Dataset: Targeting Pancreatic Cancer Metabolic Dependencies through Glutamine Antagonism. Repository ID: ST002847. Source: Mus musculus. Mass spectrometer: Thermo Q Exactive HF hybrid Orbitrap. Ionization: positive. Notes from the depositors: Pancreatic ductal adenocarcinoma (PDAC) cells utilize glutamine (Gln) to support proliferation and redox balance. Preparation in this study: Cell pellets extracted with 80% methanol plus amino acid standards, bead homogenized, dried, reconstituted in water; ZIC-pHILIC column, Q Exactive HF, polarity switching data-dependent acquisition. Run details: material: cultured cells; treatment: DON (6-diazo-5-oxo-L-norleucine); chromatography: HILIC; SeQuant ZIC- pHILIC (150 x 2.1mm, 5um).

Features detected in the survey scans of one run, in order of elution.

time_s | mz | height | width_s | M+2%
1487 | 709.7811 | 2.0e5 | 18 | -
1487 | 795.7357 | 1.9e5 | 18 | -
1487 | 128.6353 | 1.9e5 | 29 | -
1487 | 78.1031 | 1.7e5 | 10 | -
1487 | 855.7639 | 1.5e5 | 18 | -
1487 | 274.8252 | 1.5e5 | 16 | -
1487 | 959.7574 | 1.4e5 | 14 | -
1487 | 234.8505 | 1.4e5 | 18 | -
1487 | 455.8630 | 1.3e5 | 23 | -
1487 | 553.3098 | 1.2e5 | 18 | -
1487 | 78.0915 | 1.2e5 | 22 | -
1487 | 78.0849 | 1.1e5 | 12 | -
1487 | 806.7282 | 1.0e5 | 20 | -
1487 | 888.7098 | 9.9e4 | 14 | -
1487 | 572.8191 | 9.0e4 | 26 | -
1487 | 773.7550 | 8.8e4 | 24 | -
1487 | 937.7732 | 8.7e4 | 22 | -
1487 | 615.3100 | 8.7e4 | 14 | -
1487 | 939.7475 | 8.4e4 | 14 | -
1487 | 340.7648 | 6.9e4 | 20 | -
1487 | 865.2840 | 6.8e4 | 12 | -
1487 | 728.3195 | 6.6e4 | 16 | -
1487 | 970.7468 | 6.3e4 | 12 | -
1487 | 78.0655 | 6.2e4 | 35 | -
1487 | 78.0989 | 6.1e4 | 35 | -
1487 | 185.1145 | 6.0e4 | 27 | -
1487 | 78.1000 | 5.9e4 | 30 | -
1487 | 78.1272 | 5.9e4 | 27 | -
1487 | 275.0743 | 5.6e4 | 30 | -
1487 | 540.3467 | 5.2e4 | 18 | -
1487 | 93.7928 | 4.8e4 | 28 | -
1487 | 912.6917 | 4.8e4 | 14 | -
1489 | 78.0828 | 2.9e5 | 13 | -
1489 | 78.0942 | 2.8e5 | 13 | -
1489 | 122.0055 | 2.8e5 | 10 | -
1489 | 497.8542 | 2.6e5 | 23 | -
1489 | 817.7190 | 2.5e5 | 18 | -
1489 | 128.9685 | 2.4e5 | 23 | -
1489 | 784.7317 | 2.2e5 | 18 | -
1489 | 769.8102 | 2.0e5 | 21 | -
1489 | 853.7913 | 2.0e5 | 14 | -
1489 | 886.7654 | 1.8e5 | 16 | -
1489 | 170.9500 | 1.6e5 | 26 | -
1489 | 948.7637 | 1.5e5 | 16 | -
1489 | 528.8544 | 1.5e5 | 27 | -
1489 | 413.8719 | 1.5e5 | 23 | -
1489 | 917.7652 | 1.4e5 | 24 | -
1489 | 824.7657 | 1.4e5 | 14 | -
1489 | 815.7465 | 1.1e5 | 18 | -
1489 | 121.9593 | 1.0e5 | 25 | -
1489 | 122.0467 | 1.0e5 | 35 | -
1489 | 78.0884 | 9.6e4 | 23 | -
1489 | 835.7533 | 9.6e4 | 16 | -
1489 | 590.8536 | 9.4e4 | 17 | -
1489 | 340.7691 | 9.2e4 | 29 | -
1489 | 679.2699 | 9.0e4 | 19 | -
1489 | 78.0728 | 8.9e4 | 14 | -
1489 | 584.3106 | 8.7e4 | 22 | -
1489 | 677.3110 | 8.2e4 | 14 | -
1489 | 168.9066 | 8.1e4 | 29 | -
1489 | 862.8095 | 8.0e4 | 27 | -
1489 | 531.3280 | 7.9e4 | 14 | -
1489 | 823.2934 | 7.8e4 | 16 | -
1489 | 739.3114 | 7.2e4 | 14 | -
1489 | 436.3557 | 6.5e4 | 24 | -
1489 | 877.7464 | 6.2e4 | 27 | -
1489 | 235.0475 | 6.0e4 | 36 | -
1489 | 274.7443 | 5.3e4 | 33 | -
1489 | 154.9465 | 4.8e4 | 23 | -
1491 | 488.0219 | 2.4e5 | 26 | -
1491 | 645.8084 | 2.0e5 | 24 | -
1491 | 625.8010 | 1.7e5 | 20 | -
1491 | 950.7383 | 1.7e5 | 20 | -
1491 | 102.9745 | 1.6e5 | 20 | -
1491 | 447.3468 | 1.5e5 | 22 | -
1491 | 128.9724 | 1.4e5 | 21 | -
1491 | 236.0724 | 1.4e5 | 217 | -
1491 | 78.0595 | 1.3e5 | 18 | -
1491 | 315.9053 | 1.3e5 | 28 | -
1491 | 128.9356 | 1.3e5 | 30 | -
1491 | 142.9665 | 1.2e5 | 33 | -
1491 | 700.7651 | 1.1e5 | 21 | -
1491 | 421.8687 | 1.1e5 | 21 | -
1491 | 637.7940 | 1.0e5 | 20 | -
1491 | 765.7394 | 1.0e5 | 24 | -
1491 | 122.0143 | 8.8e4 | 29 | -
1491 | 647.7819 | 7.9e4 | 20 | -
1491 | 128.9896 | 7.7e4 | 30 | -
1491 | 78.0477 | 7.3e4 | 29 | -
1491 | 624.3287 | 7.3e4 | 28 | -
1491 | 209.9416 | 7.1e4 | 28 | -
1491 | 781.3009 | 5.9e4 | 24 | -
1491 | 332.8677 | 5.5e4 | 11 | -
1491 | 737.6005 | 5.1e4 | 17 | -
1491 | 500.8282 | 4.5e4 | 15 | -
1493 | 122.0250 | 2.2e5 | 41 | -
1493 | 78.0701 | 2.0e5 | 19 | -
1493 | 128.9710 | 1.5e5 | 17 | -
1493 | 213.0357 | 1.4e5 | 43 | -
1493 | 910.6927 | 1.1e5 | 19 | -
1493 | 78.0858 | 9.8e4 | 25 | -
1493 | 888.7357 | 8.5e4 | 16 | -
1493 | 666.3193 | 7.9e4 | 21 | -
1493 | 761.2938 | 6.9e4 | 18 | -
1493 | 594.8315 | 6.9e4 | 22 | -
1493 | 216.8960 | 6.4e4 | 16 | -
1493 | 805.7580 | 5.5e4 | 25 | -
1493 | 290.8837 | 5.3e4 | 19 | -
1493 | 527.8849 | 5.2e4 | 17 | -
1495 | 122.0273 | 2.4e5 | 15 | -
1495 | 274.9927 | 1.7e5 | 32 | -
1495 | 169.9493 | 1.6e5 | 13 | -
1495 | 128.8498 | 1.1e5 | 13 | -
1495 | 837.7268 | 9.7e4 | 12 | -
1495 | 358.9174 | 9.5e4 | 32 | -
1495 | 78.0594 | 7.1e4 | 15 | -
1495 | 128.9139 | 4.6e4 | 13 | -
1495 | 235.7726 | 4.3e4 | 11 | -
1497 | 78.0819 | 1.9e5 | 31 | -
1497 | 128.6087 | 1.6e5 | 9 | -
1497 | 129.2997 | 1.4e5 | 21 | -
1497 | 78.1054 | 1.3e5 | 19 | -
1497 | 129.0574 | 1.2e5 | 31 | -
1497 | 128.9920 | 8.3e4 | 32 | -
1497 | 253.0586 | 7.7e4 | 36 | -
1497 | 186.9117 | 7.7e4 | 15 | -
1497 | 340.9967 | 7.0e4 | 22 | -
1497 | 185.1271 | 6.1e4 | 8 | -
1497 | 128.8471 | 6.0e4 | 9 | -
1497 | 78.1063 | 4.8e4 | 11 | -
1498 | 128.9005 | 2.9e5 | 15 | -
1498 | 78.0822 | 2.1e5 | 14 | -
1498 | 78.0706 | 2.1e5 | 8 | -
1498 | 78.0951 | 1.3e5 | 8 | -
1498 | 78.0955 | 1.1e5 | 28 | -
1498 | 122.0105 | 8.3e4 | 9 | -
1500 | 78.0972 | 6.4e4 | 7 | -
1500 | 168.9703 | 5.3e4 | 20 | -
1500 | 357.9886 | 4.8e4 | 18 | -
1501 | 129.0589 | 9.2e4 | 15 | -
1501 | 75.1005 | 6.5e4 | 97 | -
1501 | 139.1229 | 4.9e4 | 7 | -
1501 | 338.3406 | 4.7e4 | 23 | -
1502 | 710.0780 | 3.5e4 | 14 | -
1504 | 78.0923 | 6.7e4 | 8 | -
1505 | 129.2729 | 9.6e4 | 6 | -
1505 | 250.8911 | 5.2e4 | 18 | -
1506 | 128.9790 | 2.1e5 | 5 | -
1506 | 362.0221 | 8.7e4 | 33 | -
1506 | 78.0951 | 6.2e4 | 10 | -
1506 | 152.9484 | 5.2e4 | 8 | -
1506 | 180.9639 | 4.6e4 | 19 | -
1506 | 128.5064 | 4.0e4 | 10 | -
1506 | 122.0183 | 3.9e4 | 6 | -
1507 | 78.0703 | 1.1e5 | 9 | -
1509 | 128.9009 | 1.3e5 | 10 | -
1509 | 103.9558 | 1.3e5 | 14 | -
1511 | 140.9713 | 5.9e4 | 18 | -
1513 | 129.0056 | 4.7e4 | 8 | -
1514 | 128.9276 | 1.9e5 | 7 | -
1515 | 212.1507 | 4.4e4 | 26 | -
1524 | 111.0919 | 9.0e4 | 82 | -
1528 | 103.9558 | 1.0e5 | 26 | -
1528 | 228.0063 | 5.6e4 | 39 | -
1531 | 139.1229 | 7.4e4 | 92 | -
1533 | 228.1955 | 3.4e4 | 44 | -
1534 | 146.1651 | 3.9e4 | 148 | -
1535 | 212.1508 | 5.1e4 | 46 | -
1535 | 462.8184 | 4.1e4 | 10 | -
1535 | 122.0043 | 3.4e4 | 10 | -
1537 | 290.8836 | 2.4e5 | 10 | -
1537 | 188.1757 | 1.5e5 | 236 | -
1537 | 356.8548 | 1.1e5 | 10 | -
1537 | 396.8474 | 7.7e4 | 11 | -
1537 | 212.0404 | 4.5e4 | 27 | -
1538 | 184.9200 | 1.0e5 | 10 | -
1538 | 412.8208 | 4.7e4 | 10 | -
1540 | 146.9256 | 7.6e4 | 13 | -
1540 | 372.8289 | 6.3e4 | 10 | -
1541 | 306.8573 | 1.0e5 | 11 | -
1543 | 266.8651 | 1.8e5 | 12 | -
1543 | 388.8026 | 4.7e4 | 10 | -
1544 | 200.8939 | 8.2e4 | 14 | -
1544 | 322.8311 | 8.1e4 | 10 | -
1547 | 282.8389 | 1.8e5 | 13 | -
1547 | 404.7765 | 3.9e4 | 12 | -
1547 | 122.0048 | 3.4e4 | 7 | -
1548 | 162.8994 | 2.5e5 | 46 | -
1548 | 216.8675 | 1.2e5 | 42 | -
1548 | 338.8052 | 7.3e4 | 42 | -
1553 | 78.9563 | 2.6e5 | 43 | -
1557 | 298.8129 | 2.5e5 | 35 | -
1557 | 232.8415 | 6.0e4 | 25 | -
1557 | 300.8110 | 5.4e4 | 35 | -
1557 | 122.0035 | 3.8e4 | 14 | -
1558 | 212.0381 | 4.7e4 | 11 | -
1558 | 200.9211 | 4.1e4 | 25 | -
1560 | 421.1721 | 6.6e4 | 67 | -
1560 | 180.8714 | 3.7e4 | 19 | -
1561 | 314.7866 | 2.0e5 | 22 | -
